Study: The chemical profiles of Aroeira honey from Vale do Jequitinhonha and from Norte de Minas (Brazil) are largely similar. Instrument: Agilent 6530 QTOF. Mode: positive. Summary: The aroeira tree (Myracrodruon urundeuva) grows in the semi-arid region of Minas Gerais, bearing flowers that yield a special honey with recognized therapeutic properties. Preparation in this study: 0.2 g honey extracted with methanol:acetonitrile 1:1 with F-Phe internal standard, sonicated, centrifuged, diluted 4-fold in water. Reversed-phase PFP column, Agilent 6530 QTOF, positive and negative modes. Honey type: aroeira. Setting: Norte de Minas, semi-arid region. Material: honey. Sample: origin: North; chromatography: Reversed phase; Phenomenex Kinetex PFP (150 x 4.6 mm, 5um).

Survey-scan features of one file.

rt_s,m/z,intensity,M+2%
315,232.134,2.1e3,-
315,296.113,1.8e3,-
315,122.055,1.1e3,-
315,314.125,1.1e3,-
315,216.122,1.1e3,-
316,125.023,1.1e3,-
316,140.961,1.4e3,-
317,140.956,1.8e3,-
317,419.317,1.2e3,-
317,150.091,3.0e3,-
318,133.928,2.4e3,-
318,175.086,1.6e3,-
318,314.121,1.1e3,-
318,122.967,2.2e3,-
318,158.997,1.2e3,-
318,132.044,1.1e3,-
318,371.314,1.1e3,-
319,128.951,3.6e3,-
319,329.172,2.3e3,-
319,122.097,2.3e3,-
319,315.158,1.8e3,-
319,109.944,1.6e3,-
319,105.034,1.3e3,-
319,109.101,1.1e3,-
319,133.065,1.1e3,-
319,258.136,1.4e3,-
319,160.075,1.1e3,-
320,158.061,1.5e3,-
320,135.045,1.1e3,-
320,241.155,3.4e3,-
320,130.066,1.7e3,-
320,353.301,1.3e3,-
320,137.964,1.3e3,-
320,151.029,1.3e3,-
322,193.929,1.2e3,-
322,419.314,1.1e3,-
322,140.986,1.1e3,-
323,181.097,3.0e3,-
323,216.125,1.2e3,-
323,251.169,1.1e3,-
324,106.972,1.1e3,-
324,456.207,1.8e3,-
324,114.950,1.5e3,-
324,284.149,1.1e3,-
325,219.076,1.4e3,-
325,259.071,1.2e3,-
325,178.098,3.4e3,-
325,128.050,2.4e3,-
325,194.120,1.3e3,-
325,148.040,1.3e3,-
326,237.087,4.4e3,-
326,118.066,1.6e3,-
326,182.997,1.5e3,-
327,109.944,1.3e3,-
327,478.387,1.1e3,-
328,329.082,1.4e3,-
328,315.155,1.3e3,-
329,135.042,1.3e3,-
329,121.029,2.4e3,-
329,244.942,1.9e3,-
329,110.070,1.6e3,-
329,116.931,1.6e3,-
330,265.024,1.5e3,-
331,111.045,1.2e3,-
331,279.159,2.2e3,-
331,315.158,1.2e3,-
332,221.091,1.1e3,-
332,134.893,1.6e3,-
333,125.025,1.4e3,-
334,140.961,1.4e3,-
334,203.080,1.1e3,-
334,161.058,2.1e3,-
334,365.108,1.2e3,-
334,140.985,1.2e3,-
334,234.156,1.2e3,-
335,110.068,1.6e3,-
336,194.118,1.8e3,-
336,160.087,1.5e3,-
337,103.055,3.0e3,-
337,102.128,2.3e3,-
337,152.108,1.3e3,-
338,122.068,2.2e3,-
338,118.065,2.0e3,-
338,252.124,1.7e3,-
338,121.099,1.1e3,-
338,134.942,1.1e3,-
339,170.997,1.4e3,-
339,116.071,1.1e3,-
339,144.978,1.1e3,-
339,252.121,2.0e3,-
340,216.978,1.3e3,-
340,126.968,1.2e3,-
341,121.029,2.9e3,-
341,122.096,2.7e3,-
341,315.155,2.0e3,-
341,109.943,1.3e3,-
341,297.240,2.6e3,-
341,229.060,1.6e3,-
341,339.156,1.4e3,-
341,154.977,1.1e3,-
341,419.314,1.1e3,-
342,273.186,1.1e3,-
342,320.113,2.6e3,-
342,161.060,2.1e3,-
342,244.941,2.0e3,-
342,135.045,1.2e3,-
342,126.949,1.1e3,-
343,366.263,1.1e3,-
343,166.959,1.2e3,-
344,100.957,2.0e3,-
344,175.084,1.2e3,-
344,231.077,2.5e3,-
344,130.065,1.8e3,-
344,458.419,1.4e3,-
345,170.994,1.5e3,-
345,478.388,4.6e3,-
346,315.159,1.2e3,-
346,234.151,1.2e3,-
347,270.135,1.4e3,-
347,116.071,1.2e3,-
348,170.996,1.7e3,-
349,118.919,4.4e3,-
349,152.981,1.5e3,-
349,254.140,2.5e3,-
349,299.113,1.7e3,-
349,157.007,1.1e3,-
349,241.112,1.1e3,-
350,414.272,1.3e3,-
351,251.168,4.0e3,-
351,122.097,2.8e3,-
351,245.078,1.2e3,-
351,109.101,1.2e3,-
351,241.107,1.4e3,-
352,120.081,1.5e3,-
352,152.903,2.1e3,-
352,315.157,1.2e3,-
353,381.144,2.5e3,-
353,297.242,1.5e3,-
353,234.156,1.8e3,-
354,322.129,4.5e3,-
354,339.155,3.3e3,-
354,252.124,1.9e3,-
354,262.104,1.4e3,-
355,543.182,1.6e3,-
355,214.144,1.5e3,-
355,177.100,1.5e3,-
355,132.044,1.3e3,-
355,127.073,1.1e3,-
356,263.093,3.1e3,-
356,148.075,1.4e3,-
356,130.066,1.6e3,-
356,140.955,1.5e3,-
356,414.273,1.3e3,-
356,132.082,1.2e3,-
357,351.118,2.1e3,-
357,441.803,1.4e3,-
357,110.071,1.3e3,-
357,383.145,4.5e3,-
357,123.044,1.1e3,-
358,224.127,3.0e3,-
358,126.950,1.7e3,-
358,165.054,1.6e3,-
358,152.981,1.4e3,-
358,310.128,1.3e3,-
358,250.211,1.2e3,-
359,114.947,1.4e3,-
359,241.944,2.4e3,-
360,158.996,1.1e3,-
361,353.169,1.1e3,-
361,322.128,2.1e3,-
361,111.044,1.1e3,-
362,244.942,2.0e3,-
362,174.101,1.6e3,-
362,441.296,1.2e3,-
362,110.068,1.2e3,-
362,176.092,1.6e3,-
362,216.123,1.6e3,-
363,266.103,2.8e3,-
363,122.096,3.5e3,-
363,315.155,2.1e3,-
363,245.078,1.3e3,-
363,124.039,1.2e3,-
364,923.011,4.6e3,-
364,121.029,3.0e3,-
364,329.173,2.5e3,-
364,297.240,2.3e3,-
364,393.297,1.7e3,-
364,105.033,1.3e3,-
364,120.907,1.2e3,-
364,265.023,1.7e3,-
364,109.101,1.1e3,-
365,135.044,2.0e3,-
365,315.158,1.6e3,-
365,140.954,1.3e3,-
365,167.034,1.4e3,-
365,158.059,1.3e3,-
365,511.190,1.2e3,-
365,114.950,1.1e3,-
365,206.118,1.1e3,-
366,116.071,1.2e3,-
366,242.944,5.2e3,-
366,308.115,1.6e3,-
367,131.930,5.1e3,-
367,308.111,1.2e3,-
368,110.009,2.1e3,-
368,167.033,1.5e3,-
368,129.054,1.1e3,-
369,136.061,1.6e3,-
369,122.056,1.4e3,-
369,179.071,1.3e3,-
369,180.102,1.2e3,-
369,126.949,1.1e3,-
369,353.302,1.3e3,-
369,162.131,1.1e3,-
370,490.192,3.3e3,-
370,414.269,2.0e3,-
370,381.144,1.9e3,-
370,365.131,2.7e3,-
370,150.078,1.4e3,-
370,282.124,1.3e3,-
371,104.108,1.1e3,-
371,347.123,1.3e3,-
371,150.075,1.1e3,-
372,365.135,2.7e3,-
372,137.964,1.5e3,-
372,441.801,1.4e3,-
372,216.980,1.1e3,-
372,437.161,1.1e3,-
372,173.071,4.0e3,-
372,244.940,1.5e3,-
373,194.117,3.0e3,-
373,412.218,2.8e3,-
373,107.049,1.7e3,-
373,318.156,1.2e3,-
373,134.943,1.2e3,-
373,129.102,1.1e3,-
373,320.110,1.4e3,-
373,330.145,1.1e3,-
373,339.158,1.1e3,-
373,280.120,1.1e3,-
374,351.120,4.7e3,-
374,109.944,1.5e3,-
374,279.160,1.4e3,-
374,353.303,1.1e3,-
374,246.113,3.9e3,-
374,122.096,3.3e3,-
374,166.087,1.9e3,-
375,244.098,1.8e3,-
375,174.091,1.2e3,-
375,193.928,1.1e3,-
375,274.107,2.7e3,-
375,220.097,2.4e3,-
375,126.969,1.1e3,-
376,282.133,2.0e3,-
376,136.073,1.9e3,-
376,159.068,1.6e3,-
376,208.100,1.3e3,-
376,103.055,1.1e3,-
376,142.066,1.3e3,-
377,143.073,2.3e3,-
377,117.057,1.4e3,-
378,115.054,1.5e3,-
378,323.124,2.5e3,-
378,152.903,1.8e3,-
379,252.125,1.4e3,-
379,320.115,1.3e3,-
379,159.091,1.5e3,-
381,339.155,1.3e3,-
381,104.009,1.1e3,-
382,409.196,3.5e3,-
382,240.942,2.7e3,-
382,196.130,1.3e3,-
382,347.290,5.0e3,-
383,106.065,5.1e3,-
383,122.097,3.4e3,-
383,232.094,1.7e3,-
385,126.967,1.3e3,-
386,315.159,1.1e3,-
387,393.297,1.4e3,-
387,114.127,1.4e3,-
387,315.155,1.2e3,-
387,160.132,1.1e3,-
388,136.075,1.8e3,-
388,265.023,1.6e3,-
388,441.799,1.1e3,-
388,156.925,1.1e3,-
388,232.133,2.1e3,-
388,381.144,1.8e3,-
388,146.059,1.6e3,-
389,412.218,1.2e3,-
389,276.056,1.1e3,-
389,319.129,1.1e3,-
390,232.097,1.7e3,-
390,652.243,1.6e3,-
390,178.122,1.9e3,-
390,420.032,1.2e3,-
390,243.939,1.1e3,-
391,217.105,1.6e3,-
391,152.982,1.3e3,-
391,122.969,1.2e3,-
391,109.943,1.1e3,-
391,106.065,4.1e3,-
391,145.050,1.3e3,-
391,297.237,1.3e3,-
392,402.062,3.0e3,-
392,179.089,2.7e3,-
392,218.080,1.7e3,-
392,331.149,1.7e3,-
392,122.966,1.6e3,-
392,228.104,1.3e3,-
392,266.132,1.1e3,-
392,293.177,1.1e3,-
392,236.092,1.1e3,-
392,127.039,3.3e3,-
392,150.091,2.3e3,-
392,274.106,2.2e3,-
392,162.129,1.6e3,-
392,716.196,1.1e3,-
393,388.077,1.3e3,-
393,112.039,1.2e3,-
393,162.090,4.5e3,-
393,709.190,3.0e3,-
393,418.035,2.2e3,-
393,412.091,2.0e3,-
393,174.092,1.2e3,-
394,699.230,4.0e3,-
394,715.199,2.5e3,-
394,144.080,2.5e3,-
394,274.108,2.0e3,-
394,220.095,2.0e3,-
394,280.117,2.0e3,-
394,250.110,1.5e3,-
394,244.097,1.9e3,-
394,298.129,1.8e3,-
394,546.148,1.7e3,-
394,1058.297,1.4e3,-
395,276.054,3.0e3,-
395,382.058,2.7e3,-
395,464.063,2.1e3,-
395,292.026,1.7e3,-
395,143.058,1.7e3,-
395,730.162,1.6e3,-
395,196.132,1.2e3,-
395,753.151,1.2e3,-
395,501.158,3.0e3,-
395,314.100,1.7e3,-
395,220.099,1.6e3,-
395,133.054,1.3e3,-
395,1096.246,1.1e3,-
396,405.172,1.8e3,-
396,1104.243,1.8e3,-
396,268.118,1.8e3,-
396,230.078,1.7e3,-
396,257.980,1.6e3,-
396,677.239,1.6e3,107
396,240.943,1.6e3,-
396,266.129,1.5e3,-
396,341.120,1.4e3,-
396,381.052,1.4e3,-
396,710.191,1.3e3,-
396,896.243,1.2e3,-
396,120.686,1.1e3,-
396,332.110,4.8e3,-
396,539.159,2.7e3,-
396,731.171,1.9e3,-
396,721.213,1.7e3,-
396,734.189,1.7e3,-
396,740.204,1.6e3,-
396,386.083,1.4e3,-
396,202.067,1.3e3,-
396,1050.315,1.1e3,-
396,108.079,1.1e3,-
397,385.083,4.1e3,38
397,701.213,3.6e3,-
397,542.184,2.6e3,-
397,302.009,2.5e3,-
397,515.186,2.4e3,82
397,407.065,2.4e3,-
397,117.058,2.3e3,-
397,499.165,2.2e3,-
397,546.134,1.6e3,-
397,700.232,1.5e3,-
397,354.137,1.5e3,-
397,101.039,1.4e3,-
397,421.063,1.3e3,-
397,234.060,1.3e3,-
397,470.161,1.3e3,-
397,467.090,1.2e3,-
397,559.162,1.1e3,-
397,148.076,5.2e3,-
397,188.068,4.3e3,-
397,385.086,4.0e3,-
397,353.133,3.6e3,-
397,255.982,3.3e3,-
397,518.214,3.2e3,-
397,391.096,3.2e3,-
397,723.192,2.9e3,-
397,553.147,2.5e3,-
397,387.163,1.9e3,-
397,572.140,1.8e3,-
